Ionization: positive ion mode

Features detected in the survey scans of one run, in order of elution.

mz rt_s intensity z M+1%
661.497 990 6.0e1 - -
524.519 990 4.8e1 - -
595.597 990 4.3e1 - -
704.681 990 4.2e1 - -
617.584 990 3.4e1 - -
582.600 991 6.4e1 - -
619.593 991 4.4e1 - -
548.523 991 4.2e1 - -
526.531 991 4.1e1 - -
661.648 991 3.4e1 - -
626.671 991 2.3e1 - -
325.323 991 5.6e1 - -
664.671 991 5.4e1 - -
624.640 991 5.1e1 - -
567.569 991 4.1e1 - -
814.524 991 3.8e1 - -
510.503 991 3.2e1 - -
229.142 991 3.0e1 - -
556.571 991 2.9e1 - -
929.602 991 2.7e1 - -
546.490 991 2.7e1 - -
553.557 991 2.7e1 - -
102.125 991 2.2e1 - -
662.649 992 6.2e1 - -
602.564 992 4.9e1 - -
588.544 992 4.3e1 - -
549.512 992 3.2e1 - -
705.681 992 2.8e1 - -
102.088 992 2.2e1 - -
533.476 992 2.1e1 - -
538.530 992 5.1e1 - -
702.667 992 4.1e1 - -
682.622 992 3.0e1 - -
570.584 992 2.6e1 - -
558.500 992 2.6e1 - -
592.582 993 7.5e1 - -
644.603 993 5.5e1 - -
621.608 993 4.9e1 - -
522.496 993 3.8e1 1 54
684.629 993 3.0e1 - -
613.556 993 2.9e1 - -
443.326 993 2.6e1 - -
535.499 993 2.5e1 - -
541.561 993 2.0e1 - -
593.577 993 5.3e1 - -
652.658 993 5.2e1 - -
619.584 993 4.6e1 - -
680.677 993 4.5e1 - -
524.516 993 4.4e1 - -
522.507 993 4.1e1 - -
508.488 993 2.7e1 - -
584.612 993 2.1e1 - -
592.573 994 7.2e1 - -
647.627 994 4.2e1 - -
736.675 994 3.2e1 - -
703.692 994 2.1e1 - -
554.571 994 5.4e1 - -
645.594 994 4.3e1 - -
540.542 994 3.9e1 - -
551.530 994 3.8e1 - -
508.482 994 2.8e1 - -
573.514 994 2.4e1 - -
569.569 994 2.4e1 - -
634.627 995 8.1e1 - -
650.652 995 7.1e1 - -
609.593 995 5.0e1 - -
577.547 995 4.3e1 - -
659.619 995 4.0e1 - -
539.533 995 3.2e1 - -
643.586 995 3.1e1 - -
718.705 995 3.0e1 - -
528.545 995 2.3e1 - -
265.964 995 6.0e1 - -
617.571 995 3.8e1 - -
560.515 995 3.4e1 - -
708.667 995 3.2e1 - -
668.611 995 3.0e1 - -
525.515 995 2.6e1 - -
273.166 996 4.4e1 - -
529.403 996 4.1e1 - -
677.667 996 3.7e1 - -
158.968 996 3.6e1 - -
430.918 996 2.7e1 - -
520.481 996 2.4e1 - -
608.605 996 7.3e1 - -
702.673 996 5.2e1 - -
215.126 996 3.4e1 - -
641.570 996 3.3e1 - -
611.632 996 2.5e1 - -
635.619 997 5.2e1 - -
441.311 997 4.2e1 - -
553.549 997 4.1e1 - -
550.528 997 4.1e1 - -
526.525 997 3.8e1 - -
701.651 997 2.8e1 - -
304.970 997 2.7e1 - -
586.526 997 2.5e1 - -
750.717 997 2.4e1 - -
486.379 997 2.0e1 - -
581.580 997 5.1e1 - -
624.627 997 4.9e1 - -
672.646 997 4.3e1 - -
691.686 997 2.7e1 - -
564.540 998 6.6e1 - -
662.659 998 5.4e1 - -
637.631 998 4.3e1 - -
102.131 998 2.9e1 - -
674.654 999 5.5e1 - -
554.564 999 4.8e1 - -
589.548 999 4.3e1 - -
565.556 999 4.2e1 - -
660.631 999 4.0e1 - -
273.164 999 3.9e1 - -
279.161 999 7.4e1 - -
648.627 999 6.4e1 - -
437.340 999 3.5e1 - -
226.952 1000 6.4e1 - -
167.035 1000 5.6e1 - -
700.670 1000 3.5e1 - -
572.517 1000 3.1e1 - -
338.343 1000 2.5e1 - -
559.491 1000 2.2e1 - -
103.957 1000 2.1e1 - -
436.345 1000 6.9e1 - -
642.590 1000 3.9e1 - -
522.503 1000 3.6e1 - -
783.578 1001 6.1e1 - -
524.511 1001 4.7e1 - -
637.639 1001 4.5e1 - -
647.615 1001 4.1e1 - -
609.616 1001 3.7e1 - -
523.492 1001 2.6e1 - -
690.673 1001 5.7e1 - -
652.666 1001 5.6e1 - -
537.506 1001 3.1e1 - -
569.578 1001 2.8e1 - -
571.499 1001 2.5e1 - -
515.357 1001 2.5e1 - -
649.637 1002 4.6e1 - -
684.628 1002 3.8e1 - -
617.571 1002 3.1e1 - -
660.641 1002 6.3e1 - -
692.687 1002 5.3e1 - -
694.693 1002 4.4e1 - -
588.546 1002 4.2e1 - -
670.621 1002 4.2e1 - -
657.600 1003 3.5e1 - -
229.147 1003 3.4e1 - -
698.656 1003 3.0e1 - -
587.528 1003 2.8e1 - -
546.493 1003 2.5e1 - -
605.570 1003 6.0e1 - -
550.534 1003 5.8e1 - -
593.582 1003 4.7e1 - -
631.579 1003 4.3e1 - -
702.685 1003 4.0e1 - -
548.515 1003 4.0e1 - -
392.294 1003 3.7e1 - -
724.677 1003 2.9e1 1 66
683.631 1003 2.6e1 - -
554.558 1004 5.5e1 - -
565.548 1004 4.5e1 - -
551.521 1004 3.7e1 - -
643.596 1004 3.6e1 - -
599.523 1004 3.3e1 - -
549.518 1004 3.0e1 - -
626.561 1004 2.6e1 - -
430.910 1004 2.4e1 - -
304.977 1004 2.4e1 - -
401.943 1004 2.1e1 - -
664.662 1004 5.8e1 - -
619.593 1004 4.6e1 - -
656.600 1004 4.4e1 - -
524.522 1004 4.3e1 - -
728.699 1004 3.4e1 - -
561.516 1004 2.4e1 - -
638.657 1005 5.3e1 - -
644.606 1005 5.0e1 - -
675.640 1005 3.9e1 - -
718.704 1005 3.5e1 - -
597.606 1005 3.0e1 - -
712.674 1005 3.0e1 - -
558.489 1005 2.7e1 - -
536.514 1005 4.8e1 - -
661.639 1005 4.1e1 - -
615.543 1005 3.7e1 - -
580.584 1006 6.8e1 - -
595.591 1006 5.4e1 - -
674.639 1006 5.1e1 - -
621.615 1006 4.4e1 - -
716.683 1006 3.9e1 - -
601.545 1006 3.9e1 - -
685.639 1006 3.5e1 - -
523.498 1006 2.6e1 - -
583.587 1006 2.5e1 - -
520.481 1006 2.4e1 - -
676.666 1006 5.7e1 - -
616.568 1006 5.5e1 - -
645.596 1006 4.9e1 - -
630.582 1006 4.6e1 - -
